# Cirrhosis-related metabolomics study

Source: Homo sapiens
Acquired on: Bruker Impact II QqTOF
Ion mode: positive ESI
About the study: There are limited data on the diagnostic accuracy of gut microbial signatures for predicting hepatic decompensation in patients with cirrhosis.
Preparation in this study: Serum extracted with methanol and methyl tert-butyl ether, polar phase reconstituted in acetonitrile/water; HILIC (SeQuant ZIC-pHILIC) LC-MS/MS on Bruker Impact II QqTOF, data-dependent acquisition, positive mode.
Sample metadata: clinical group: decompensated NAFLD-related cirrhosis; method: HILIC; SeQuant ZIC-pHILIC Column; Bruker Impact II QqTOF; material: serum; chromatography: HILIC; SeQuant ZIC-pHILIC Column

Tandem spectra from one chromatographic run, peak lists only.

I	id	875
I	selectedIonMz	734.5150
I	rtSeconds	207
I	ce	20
         m/z         相対強度
      89.060         9999
     103.076         6762
     133.088         8788
     147.103         6415
     177.112         6371
     299.138         7778

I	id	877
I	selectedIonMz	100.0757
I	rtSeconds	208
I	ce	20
         m/z         相対強度
     100.076         9999

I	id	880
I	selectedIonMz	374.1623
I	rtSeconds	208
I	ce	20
         m/z         相対強度
     231.057          366
     356.141         9999
     357.144         2186
     358.147          410

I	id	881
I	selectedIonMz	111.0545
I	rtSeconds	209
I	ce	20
         m/z         相対強度
     111.055         9999

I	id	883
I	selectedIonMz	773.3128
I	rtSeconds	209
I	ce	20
         m/z         相対強度
      89.060         5288
     103.076         2610
     133.086         4165
     147.103         3337
     191.129         1516
     313.155         2522
     333.146         2531
     773.307         9999

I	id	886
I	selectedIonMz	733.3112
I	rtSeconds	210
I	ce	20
         m/z         相対強度
      89.060         9999
     103.076         5947
     133.087         7885
     147.103         3825
     177.114         3064
     299.142         3549

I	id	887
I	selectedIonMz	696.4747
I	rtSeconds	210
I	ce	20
         m/z         相対強度
      89.060         9999
     133.087         8114
     147.103         4555
     191.127         4194

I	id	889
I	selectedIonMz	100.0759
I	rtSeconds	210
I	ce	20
         m/z         相対強度
      82.065          826
     100.076         9999

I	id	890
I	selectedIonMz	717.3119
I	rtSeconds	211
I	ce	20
         m/z         相対強度
      89.060         2746
     103.076          923
     133.087         1800
     299.141         1578
     413.171          895
     431.183         9999
     432.183         2431
     715.299         1012
     717.312         4135

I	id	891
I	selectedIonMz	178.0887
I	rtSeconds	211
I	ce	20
         m/z         相対強度
     100.076         9999
     114.092         6938
     118.066         2780

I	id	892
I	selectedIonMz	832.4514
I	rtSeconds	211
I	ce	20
         m/z         相対強度
      89.061         1328
     133.087         1164
     147.102         1191
     315.132         1452
     333.144         9999
     334.148         1876
     832.440          867

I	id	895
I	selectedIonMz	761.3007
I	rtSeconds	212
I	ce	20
         m/z         相対強度
      89.060         6454
     103.076         3108
     133.088         7416
     147.102         3603
     177.112         2500
     191.130         2685
     299.141         6982
     315.133         3645
     333.144         9999
     334.150         2842
     475.172         8881
     759.293         3547
     761.307         6298

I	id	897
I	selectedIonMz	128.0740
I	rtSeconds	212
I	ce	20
         m/z         相対強度
      70.065         9999
      98.061         8446
     100.075         7055
     126.092         7177

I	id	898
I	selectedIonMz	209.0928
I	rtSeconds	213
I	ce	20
         m/z         相対強度
     163.087         9999

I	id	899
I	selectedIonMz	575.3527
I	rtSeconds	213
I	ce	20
         m/z         相対強度
     381.316         8139
     382.318         3728
     399.328         9945
     400.329         3964
     504.315         6752
     575.361         9999

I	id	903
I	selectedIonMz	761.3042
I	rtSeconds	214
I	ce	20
         m/z         相対強度
      89.060         6122
     103.075         4404
     133.087         5209
     147.101         3264
     177.113         3440
     299.139         5688
     315.133         3623
     333.145         8730
     475.172         9999
     476.174         2680
     759.291         4253
     761.300         6362

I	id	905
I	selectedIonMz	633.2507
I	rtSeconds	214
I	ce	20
         m/z         相対強度
      89.060          722
     133.086          806
     299.139         3444
     300.142          789
     301.119         1959
     313.156         1322
     317.114          802
     333.142          871
     345.144         2372
     346.149          735
     427.153         1385
     631.243         4821
     633.258         9999

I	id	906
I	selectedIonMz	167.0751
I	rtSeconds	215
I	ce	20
         m/z         相対強度
      75.045         2081
      85.065         2871
      89.060         9999

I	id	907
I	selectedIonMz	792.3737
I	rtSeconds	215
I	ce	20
         m/z         相対強度
      89.059         9999
     103.076         6728
     133.087         7909
     147.102         8144
     333.144         4748

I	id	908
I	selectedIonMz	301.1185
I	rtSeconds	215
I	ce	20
         m/z         相対強度
     113.060         4926
     114.092         5571
     255.113         7558
     299.139         9999
     301.117         8407

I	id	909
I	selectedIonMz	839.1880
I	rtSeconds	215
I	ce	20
         m/z         相対強度
      89.060         9828
     133.086         9999
     491.164         5561
     823.268         5971

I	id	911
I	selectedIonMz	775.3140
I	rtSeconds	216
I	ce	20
         m/z         相対強度
      89.060         4309
     103.075         1966
     133.087         3032
     177.113         1539
     313.154         5190
     333.145         4731
     475.171         1401
     773.303         9999
     775.318         5991

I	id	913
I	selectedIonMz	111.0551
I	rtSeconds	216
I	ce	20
         m/z         相対強度
      83.060         5073
     111.056         9999

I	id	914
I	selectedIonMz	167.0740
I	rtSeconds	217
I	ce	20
         m/z         相対強度
      75.044         5390
      85.065         7621
      89.060         9999
     103.075         5937

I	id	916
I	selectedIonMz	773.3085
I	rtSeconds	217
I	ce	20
         m/z         相対強度
      89.060         2639
     103.076         1781
     133.086         2494
     147.102         1770
     177.112         1291
     191.127         1172
     313.155         4318
     333.145         1562
     597.275         1324
     773.307         9999

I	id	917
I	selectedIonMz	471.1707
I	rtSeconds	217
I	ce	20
         m/z         相対強度
     299.138         4534
     325.119         9999
     326.125         3234
     371.159         3746
     411.155         2822
     429.166         5068

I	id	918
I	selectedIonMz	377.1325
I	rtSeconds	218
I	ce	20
         m/z         相対強度
     317.113          393
     356.142          711
     357.143         4399
     358.145          704
     374.152          702
     375.154         9999
     377.132         1106

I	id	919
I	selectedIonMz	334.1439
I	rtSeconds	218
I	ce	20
         m/z         相対強度
      73.028         1526
      96.044         2761
     136.076         3273
     138.056         2029
     148.076         2744
     162.092         2043
     174.091         3992
     188.071         1738
     190.087         3701
     191.082         4816
     215.117         1862
     216.102         3582
     231.112         2330
     241.096         1787
     243.112         1469
     255.112         2211
     269.127         2197
     283.109         2545
     314.129         5515
     315.132         7788
     332.139         9999
     334.148         6585

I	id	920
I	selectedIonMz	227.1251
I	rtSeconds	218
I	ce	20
         m/z         相対強度
      95.085         9999

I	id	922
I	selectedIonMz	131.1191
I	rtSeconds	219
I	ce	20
         m/z         相対強度
      86.097         9999

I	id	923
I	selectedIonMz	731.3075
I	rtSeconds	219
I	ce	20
         m/z         相対強度
      89.059         9931
     103.075         5263
     133.087         9013
     147.103         4148
     299.138         4777
     301.118         9999

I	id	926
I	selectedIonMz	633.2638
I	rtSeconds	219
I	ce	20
         m/z         相対強度
     270.112          676
     299.139         2517
     300.143          766
     301.118         1803
     313.155          923
     333.145          641
     345.144         2837
     427.153         1305
     631.243         4794
     633.256         9999

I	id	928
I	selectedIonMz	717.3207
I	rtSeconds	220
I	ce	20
         m/z         相対強度
      87.043          606
      89.059         1205
     103.075         1037
     133.087         1649
     299.139          914
     413.170          763
     431.182         9999
     432.185         2496
     433.198         1065
     715.289         1230
     717.312         3291

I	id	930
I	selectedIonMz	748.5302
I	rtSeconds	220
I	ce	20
         m/z         相対強度
      89.060         9999
     101.096         3037
     103.076         4367
     133.087         9169
     147.102         3235
     299.139         3047
     301.119         8442
     461.190         3569

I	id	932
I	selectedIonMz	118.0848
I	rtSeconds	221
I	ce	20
         m/z         相対強度
      72.081         9999

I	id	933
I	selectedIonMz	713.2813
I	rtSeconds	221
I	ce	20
         m/z         相対強度
      89.059         2776
     103.076         1881
     133.086         2292
     147.103         1376
     295.107         1261
     299.140         1267
     431.182         9999
     432.183         1119
     713.283         2697

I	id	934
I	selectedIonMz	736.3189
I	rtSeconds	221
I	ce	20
         m/z         相対強度
      89.060         9999
     103.075         5864
     133.086         5766
     147.102         4106
     191.129         2898

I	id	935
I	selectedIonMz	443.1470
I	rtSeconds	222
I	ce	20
         m/z         相対強度
     443.147         9999

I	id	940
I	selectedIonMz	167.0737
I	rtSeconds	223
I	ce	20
         m/z         相対強度
      71.049         3579
      75.044         6752
      85.065         9999
     100.076         3838
     103.075         5683
     165.077         4211

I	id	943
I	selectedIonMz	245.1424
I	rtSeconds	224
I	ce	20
         m/z         相対強度
      95.085         6484
     123.081         9999
     177.092         2551
     213.113         2536

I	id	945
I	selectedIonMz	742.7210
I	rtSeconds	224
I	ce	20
         m/z         相対強度
      89.060         9804
     103.075         5219
     133.086         7699
     147.103         6352
     191.128         3344
     301.118         4314
     313.154         4314
     315.134         9999

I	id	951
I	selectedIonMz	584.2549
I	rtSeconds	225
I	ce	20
         m/z         相対強度
     286.131         1765
     287.135          367
     295.108          351
     297.124          586
     299.139         9428
     300.143         1586
     581.240          868
     582.246         3405
     584.262         9999

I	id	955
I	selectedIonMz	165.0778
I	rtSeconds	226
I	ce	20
         m/z         相対強度
     165.079         9999

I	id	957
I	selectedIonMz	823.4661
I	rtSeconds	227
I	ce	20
         m/z         相対強度
      87.081          613
      89.060         1196
     103.076         1123
     133.086          799
     147.102          831
     374.151         9999
     375.154         2118
     377.135         1503
     491.163         1103

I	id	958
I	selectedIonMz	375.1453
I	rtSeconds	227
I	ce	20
         m/z         相対強度
     356.140         9999
     357.144         2308
     358.147          348

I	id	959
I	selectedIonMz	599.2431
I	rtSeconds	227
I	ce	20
         m/z         相対強度
     253.135          546
     286.131          816
     287.139         1180
     299.140         4130
     300.145         1772
     303.134          456
     313.155         9999
     314.158         2174
     464.287          944
     465.286          449
     597.273         2966

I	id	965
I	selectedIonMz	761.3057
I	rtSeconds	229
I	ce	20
         m/z         相対強度
      89.059         2373
     103.076         1025
     133.086         1933
     147.101         1092
     191.128          967
     299.139         5263
     300.143         1498
     313.153         1035
     315.134         3230
     316.137         1280
     333.145         1108
     475.172         9999
     476.174         3095
     477.187          946
     759.288         5058
     761.303         6108

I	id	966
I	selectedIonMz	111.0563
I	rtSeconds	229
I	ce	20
         m/z         相対強度
      83.061         4802
     111.056         9999

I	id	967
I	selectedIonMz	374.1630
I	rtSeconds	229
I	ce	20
         m/z         相対強度
     356.140         9999
     357.144         2358
     358.143          500

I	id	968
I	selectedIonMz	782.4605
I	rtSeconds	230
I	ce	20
         m/z         相対強度
      87.044          451
      89.060         1628
     103.076          808
     133.086          922
     147.102          496
     177.114          456
     333.144         9999
     334.147         2126
     782.460          596

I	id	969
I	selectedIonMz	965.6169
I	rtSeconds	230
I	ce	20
         m/z         相対強度
      89.059         2905
     414.299         3252
     432.311         6450
     433.315         3405
     450.325         8012
     451.324         3261
     480.277         4704
     498.287         8149
     516.299         8974
     517.295         2951
     633.258         2842
     965.616         9999

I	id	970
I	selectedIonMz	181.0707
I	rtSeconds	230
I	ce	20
         m/z         相対強度
     181.073         9999

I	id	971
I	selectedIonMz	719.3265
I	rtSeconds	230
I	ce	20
         m/z         相対強度
      89.059         2536
     103.075          908
     133.086         2118
     147.103          736
     177.114          668
     191.127          791
     271.164         2447
     299.136         1130
     431.182         9999
     432.184         2812
     433.197         5258
     434.200          905
     716.311          666
     717.315         4113
     719.329         1697

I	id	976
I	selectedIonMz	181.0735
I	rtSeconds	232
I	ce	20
         m/z         相対強度
     138.068         4775
     181.072         9999

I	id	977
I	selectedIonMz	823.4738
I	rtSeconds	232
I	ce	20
         m/z         相対強度
      89.061          413
     103.076          432
     133.086          509
     374.151         9999
     375.155         2553
     376.158          397
     377.136          563

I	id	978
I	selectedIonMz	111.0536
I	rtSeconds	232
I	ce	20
         m/z         相対強度
      83.061         4431
     111.056         9999

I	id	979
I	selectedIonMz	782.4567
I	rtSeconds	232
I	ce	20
         m/z         相対強度
      87.044          370
      89.060         1118
     103.076          719
     133.087          791
     147.102          361
     177.114          369
     333.145         9999
     334.148         1942
     782.463          475

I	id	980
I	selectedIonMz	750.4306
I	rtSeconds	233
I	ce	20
         m/z         相対強度
      89.060         1770
     103.075          773
     117.092          529
     133.087         1346
     147.103          891
     177.110          616
     299.138         1850
     300.143          608
     301.118         9999
     302.123         1485
     461.195          603
     462.196          549
     750.435         1044

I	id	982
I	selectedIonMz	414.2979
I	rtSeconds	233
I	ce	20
         m/z         相対強度
     332.138         4650
     414.300         9999

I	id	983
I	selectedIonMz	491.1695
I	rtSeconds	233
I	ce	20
         m/z         相対強度
     269.129         1660
     297.122         1522
     315.134         2251
     473.156         2462
     491.165         9999
